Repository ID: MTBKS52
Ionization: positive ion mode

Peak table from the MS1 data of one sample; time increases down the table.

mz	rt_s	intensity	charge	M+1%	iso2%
139.990	534	2.5e1	-	-	-
288.298	534	1.6e1	-	-	-
275.206	534	6.4e1	-	-	-
169.984	534	1.9e1	-	-	-
235.177	535	2.1e1	-	-	-
258.890	536	1.4e1	-	-	-
518.326	537	1.7e1	-	-	-
154.993	537	2.7e1	-	-	-
186.964	538	5.3e1	-	-	-
111.522	540	2.1e1	-	-	-
449.271	540	1.6e1	-	-	-
141.964	541	4.4e1	-	-	-
115.966	542	1.9e1	-	-	-
419.230	544	4.4e1	-	-	-
826.279	546	4.5e1	-	-	-
147.067	546	2.8e1	-	-	-
425.142	547	6.1e1	-	-	-
487.108	547	5.0e1	-	-	-
288.296	547	4.7e1	-	-	-
471.244	547	1.6e1	-	-	-
530.104	547	1.5e1	-	-	-
102.094	547	1.4e1	-	-	-
489.237	547	4.8e1	1	47	-
811.315	547	1.8e1	1	56	-
829.286	547	1.8e1	-	-	-
467.242	548	6.5e1	-	-	-
369.176	548	6.3e1	-	-	-
795.344	548	6.0e1	1	47	-
827.275	548	4.2e1	-	-	-
169.983	548	2.1e1	-	-	-
440.094	548	2.0e1	-	-	-
247.011	548	1.6e1	-	-	-
475.259	548	5.1e1	-	-	-
488.263	548	4.6e1	-	-	-
321.049	548	2.2e1	-	-	-
154.996	548	2.1e1	-	-	-
426.150	548	1.7e1	-	-	-
471.251	548	1.6e1	-	-	-
143.961	550	1.5e1	-	-	-
158.005	552	1.8e1	-	-	-
